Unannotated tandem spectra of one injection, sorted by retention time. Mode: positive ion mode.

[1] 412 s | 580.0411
strong (>30%): 466.008
medium (5-30%): 136.065 232.086 312.940 330.943 386.030 408.050 484.020 568.216 580.043

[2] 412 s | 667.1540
strong (>30%): 136.065 428.054 429.060 430.051 431.060 526.087 527.096 545.097
medium (5-30%): 137.066 544.096

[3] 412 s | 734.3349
strong (>30%): 734.338
medium (5-30%): 129.108 431.051 527.087 545.110
weak (<5%): 244.140 355.162 362.154 373.181 429.081

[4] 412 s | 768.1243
strong (>30%): 261.139 532.044 628.058 646.077 768.133
medium (5-30%): 136.067 232.092 250.105 428.057 734.327

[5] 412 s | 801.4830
strong (>30%): 801.486
weak (<5%): 261.137 428.063 493.010 532.041 555.339 628.065 646.074 768.141 768.405

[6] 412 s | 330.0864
strong (>30%): 71.070 98.985 110.078 136.072 201.040 267.075 285.060 297.886 312.078 313.052

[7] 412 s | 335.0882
strong (>30%): 98.986
medium (5-30%): 81.036 109.030 173.031 261.046
weak (<5%): 123.059 127.040 163.068

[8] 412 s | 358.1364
strong (>30%): 98.986 123.055 143.038 243.109
medium (5-30%): 109.030 155.045 225.095 238.091 313.117 341.113

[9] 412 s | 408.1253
strong (>30%): 76.024 114.041 123.061 124.062 158.033 162.024 176.050 208.099 261.062 358.140

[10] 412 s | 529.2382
strong (>30%): 180.095
medium (5-30%): 97.031 123.059 162.027 182.064 357.072
weak (<5%): 45.008 70.070 89.010 95.877

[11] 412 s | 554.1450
strong (>30%): 97.030 405.032
medium (5-30%): 123.070 177.042 180.089 211.039 292.997 307.051 425.105 479.111

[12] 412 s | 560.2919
strong (>30%): 70.068 123.089 136.062 143.967 148.070 185.101 348.084 402.172
medium (5-30%): 153.036 164.827

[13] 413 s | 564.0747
strong (>30%): 200.938 250.101 296.960 314.970 450.035
medium (5-30%): 216.999 232.090 560.285
weak (<5%): 72.080 120.971

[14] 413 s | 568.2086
strong (>30%): 568.210
medium (5-30%): 421.098 439.103 450.038 550.145
weak (<5%): 177.045 179.118 200.944 250.101 493.138

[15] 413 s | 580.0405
strong (>30%): 466.002
medium (5-30%): 136.069 216.906 250.105 312.935 330.945 351.967 386.033 562.029 568.216

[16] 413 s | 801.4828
strong (>30%): 801.486
weak (<5%): 80.967 101.917 106.939 194.050 227.226 330.945 466.023 626.439 673.387

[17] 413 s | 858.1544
strong (>30%): 564.080 686.124 801.494
medium (5-30%): 314.977 349.081 450.035 546.072 708.112 718.080 736.091

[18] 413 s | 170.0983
strong (>30%): 83.064 96.071 124.092
medium (5-30%): 56.052 68.051 81.049 95.061 97.079 109.083 125.077

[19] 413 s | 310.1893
strong (>30%): 70.065 78.020 213.132
medium (5-30%): 76.023 84.045 98.064 116.075 126.056 130.056 164.024

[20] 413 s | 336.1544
strong (>30%): 84.045 126.060
medium (5-30%): 87.057 98.986 133.066 138.058 144.068 204.098
weak (<5%): 74.025 98.061

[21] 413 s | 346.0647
strong (>30%): 98.986 126.056 136.068
medium (5-30%): 70.068 84.047 129.069 133.064 137.070 174.101 328.174

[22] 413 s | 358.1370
strong (>30%): 123.058 243.102 358.142
medium (5-30%): 70.067 143.034 194.100 225.097 313.111 341.107
weak (<5%): 86.099

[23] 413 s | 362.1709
strong (>30%): 72.083 123.058 124.061 134.048 136.067 183.121 201.129 266.999 285.009 344.091

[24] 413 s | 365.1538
strong (>30%): 114.057 130.054 132.070 136.065 160.064 170.089 216.095
medium (5-30%): 84.044 86.062 102.057

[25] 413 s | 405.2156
strong (>30%): 84.082 102.059 129.106 130.091 147.120 258.156 405.212
medium (5-30%): 240.140 276.163 387.204

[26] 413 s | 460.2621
strong (>30%): 129.104 216.140
medium (5-30%): 198.127 199.082 309.174 327.184 345.184 363.194 405.218 460.266

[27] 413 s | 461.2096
strong (>30%): 104.111 129.104 258.122
medium (5-30%): 60.044 123.059 130.107 216.142 217.148 244.181 348.201

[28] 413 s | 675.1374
strong (>30%): 97.032 232.092 250.102 428.050 450.037 524.070 542.088 564.069
medium (5-30%): 136.068 546.061

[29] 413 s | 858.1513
strong (>30%): 564.069
medium (5-30%): 88.079 97.031 263.155 348.078 354.733 428.047 546.051 686.122 736.078

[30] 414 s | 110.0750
strong (>30%): 56.051 82.057 83.063 93.048
medium (5-30%): 42.032 43.907 66.037 66.933 81.050 110.074

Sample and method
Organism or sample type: Homo sapiens
Mass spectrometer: ABI Sciex 6600 TripleTOF
Sample: strain: MCF-7; material: breast cancer cells; genotype: wild type; chromatography: Reversed phase; ACQUITY UPLC BEH Amide (100 x 2.1mm,1.7um)
Title: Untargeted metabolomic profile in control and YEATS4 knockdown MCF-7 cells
